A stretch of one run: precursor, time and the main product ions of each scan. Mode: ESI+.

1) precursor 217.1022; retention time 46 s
81.112	8
83.019	9
86.094	6
101.063	8
113.057	10
116.069	7
116.095	9
129.095	7
132.102	17
135.043	9
144.009	7
155.073	11
159.066	10
162.021	8
167.094	7
173.130	9
201.039	6
217.103	100

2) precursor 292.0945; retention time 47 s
95.059	33
101.059	37
125.094	33
145.098	33
168.097	37
186.069	55
188.047	34
202.064	65
204.083	37
219.059	32
221.080	37
228.087	31
248.070	100
248.110	59
249.004	31
273.132	32
275.046	45
276.114	33

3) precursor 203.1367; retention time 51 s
110.066	18
123.124	29
132.083	20
132.104	46
133.099	22
146.083	13
157.130	21
167.107	18
167.965	18
184.890	19
184.966	18
185.074	26
185.115	18
187.051	20
187.100	26
195.028	37
203.136	100

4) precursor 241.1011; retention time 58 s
95.051	83
99.042	100
113.076	29
113.114	83
129.068	57
150.050	80
165.093	94
180.107	69
181.070	43
213.018	83
214.069	23
223.096	60
239.089	49

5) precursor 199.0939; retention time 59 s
91.054	27
99.043	21
121.065	21
127.080	20
139.076	27
144.102	22
163.146	19
172.136	31
178.036	33
181.072	32
182.090	16
183.118	18
183.225	26
186.091	25
199.092	100

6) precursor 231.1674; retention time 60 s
85.029	27
99.991	22
118.086	34
126.089	23
139.116	30
173.077	33
174.080	32
175.016	34
185.163	27
186.121	33
188.120	20
195.119	32
200.996	21
203.131	33
215.057	23
215.089	36
225.092	24
231.167	100

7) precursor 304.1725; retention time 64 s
81.039	20
110.079	17
113.060	100
113.080	16
114.062	31
125.059	19
129.093	24
132.115	14
159.076	20
187.139	13
199.099	12
261.118	14
267.154	17
272.141	19
286.027	15
289.140	16
290.120	15
302.186	15

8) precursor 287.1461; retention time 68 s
109.101	8
113.059	100
129.104	13
171.108	9
183.112	19
186.023	12
203.049	9
206.085	14
209.115	13
230.080	9
271.232	13
284.080	10
285.110	22
287.146	14

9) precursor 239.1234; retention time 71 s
85.032	43
95.088	39
105.033	46
130.083	72
133.087	56
134.059	44
163.074	65
164.055	26
177.115	43
181.083	35
195.050	59
205.060	65
221.104	50
221.151	52
223.131	37
239.123	100

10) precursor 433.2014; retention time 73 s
126.061	12
145.086	13
146.059	34
159.089	16
169.085	13
170.061	12
188.072	100
189.072	13
192.042	16
205.097	26
206.102	12
207.056	14
207.110	14
228.079	15
233.083	14
268.086	16
273.052	12
350.177	17

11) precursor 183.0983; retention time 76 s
88.934	15
95.100	14
123.080	17
125.059	14
126.072	15
126.966	9
131.978	23
137.060	19
141.954	14
153.830	22
157.970	15
159.968	13
164.992	14
165.062	10
165.091	15
167.067	17
173.080	15
183.099	100

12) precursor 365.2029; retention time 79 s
99.079	14
131.067	13
132.076	12
139.048	14
145.048	11
167.066	16
182.084	14
183.097	15
188.069	100
189.059	16
197.075	12
205.096	97
206.100	26
207.065	13
223.101	12
239.083	12
292.124	12
304.232	13

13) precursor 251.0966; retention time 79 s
99.081	20
115.005	17
122.029	24
134.061	16
151.111	14
169.126	16
179.028	14
186.021	20
191.063	23
191.110	17
195.028	21
206.116	24
217.121	18
233.028	40
233.080	19
234.115	6
251.100	100

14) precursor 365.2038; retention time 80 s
143.107	7
144.047	13
144.087	10
183.101	17
188.071	100
189.073	18
200.066	9
205.097	74
206.096	10
217.065	10
231.174	9
233.065	8
251.092	9
264.086	11
266.994	8
291.019	13
316.128	7
335.078	10

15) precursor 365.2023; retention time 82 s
132.097	12
146.063	18
154.090	10
156.101	12
175.138	9
188.069	100
188.174	11
189.075	17
190.073	8
203.892	10
205.023	11
205.097	70
206.101	19
219.062	12
223.092	11
272.999	10
300.105	8
345.989	8

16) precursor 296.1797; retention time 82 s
116.077	11
139.048	7
143.109	10
147.115	10
179.050	11
180.101	7
183.099	100
183.131	12
183.162	10
184.078	8
184.108	9
185.117	12
191.074	10
207.052	17
249.051	9
261.221	12
278.053	8
287.044	12

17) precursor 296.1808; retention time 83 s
83.046	13
116.080	14
123.082	18
133.053	12
139.034	8
146.997	9
170.096	16
181.086	14
183.100	100
184.100	14
184.224	14
185.104	9
191.178	14
199.070	5
205.071	16
224.084	12
233.025	7
294.327	6

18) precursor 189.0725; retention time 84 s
91.054	16
111.082	13
118.067	26
124.045	25
125.097	13
137.979	11
143.078	31
143.107	16
144.078	25
144.107	29
146.060	100
167.965	9
170.063	35
170.970	14
171.082	23
189.075	42

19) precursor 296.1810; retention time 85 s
116.071	10
139.049	9
181.842	11
183.097	100
183.123	12
183.225	5
184.103	47
192.085	6
197.016	6
217.776	5
249.076	7
250.884	8
263.197	7
277.091	7
277.121	8

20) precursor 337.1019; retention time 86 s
87.036	21
99.053	15
108.053	13
119.085	14
127.080	14
181.072	12
201.101	17
203.085	18
206.085	20
219.941	19
225.086	20
229.117	18
248.090	15
255.074	13
259.091	16
263.236	13
319.148	15
337.100	100

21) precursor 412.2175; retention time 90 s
111.044	23
111.079	19
128.110	25
150.011	19
156.075	41
176.075	20
183.098	53
189.025	19
209.051	25
211.063	23
221.065	19
236.938	19
237.076	19
239.135	21
253.104	34
358.241	19
386.180	26
412.216	100

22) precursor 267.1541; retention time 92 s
129.995	18
148.986	16
149.989	16
157.080	17
184.091	17
185.114	14
195.122	18
204.103	16
207.104	14
209.077	16
215.098	27
231.120	19
236.200	18
238.111	27
243.134	18
246.068	19
248.916	16
267.154	100

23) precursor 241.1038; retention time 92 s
98.978	25
100.047	29
133.101	21
147.079	20
159.073	22
163.087	21
183.100	21
183.133	22
184.037	21
187.029	28
195.130	23
205.122	21
205.177	21
207.098	17
216.921	29
223.049	30
233.064	24
241.104	100

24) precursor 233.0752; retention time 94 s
111.113	10
129.084	12
130.083	18
154.095	22
179.076	16
215.089	12
215.127	13
216.054	18
217.106	14
233.075	100

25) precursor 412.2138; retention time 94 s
110.059	22
110.068	15
110.070	18
128.113	14
147.079	19
151.062	15
156.061	18
156.075	33
171.074	28
177.033	21
199.098	14
203.057	23
248.115	17
267.114	18
282.142	15
314.978	23
395.166	21
412.218	100

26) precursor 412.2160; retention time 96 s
110.072	31
149.059	23
156.080	39
157.085	23
181.070	22
221.154	29
222.076	21
225.126	27
249.092	22
249.155	20
253.138	21
257.152	44
260.102	24
264.135	23
271.113	29
335.906	28
394.217	22
412.219	100

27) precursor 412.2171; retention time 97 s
90.978	25
110.071	23
128.107	21
129.068	22
129.113	23
156.077	94
157.080	41
181.072	23
183.082	18
223.116	19
232.168	19
237.169	23
257.140	21
258.152	23
258.946	22
310.119	18
395.185	19
412.218	100

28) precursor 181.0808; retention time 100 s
91.054	15
91.949	17
123.045	14
156.139	14
156.164	4
157.977	16
159.968	31
163.072	14
164.114	19
165.090	10
175.977	14
181.082	100

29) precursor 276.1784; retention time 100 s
85.025	15
113.064	16
144.100	16
145.051	18
155.068	18
171.080	16
190.029	18
199.097	18
200.114	17
203.080	16
207.113	15
215.087	18
239.151	19
241.148	17
248.103	23
257.143	23
259.101	20
276.182	100

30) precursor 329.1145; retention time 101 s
105.072	30
106.048	22
107.049	20
113.059	20
116.015	21
121.063	75
133.069	20
151.030	26
151.059	25
162.022	100
170.031	28
175.033	26
179.047	63
180.048	23
186.175	20
195.117	22
211.191	22
218.088	20

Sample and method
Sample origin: Homo sapiens
Mass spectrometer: maXis
Method: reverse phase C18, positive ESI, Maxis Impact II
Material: skin swab, armpit
Time: Week 3
Clinical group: healthy
Project: Lululemon clothes study
Keywords: clothes, beauty
Repository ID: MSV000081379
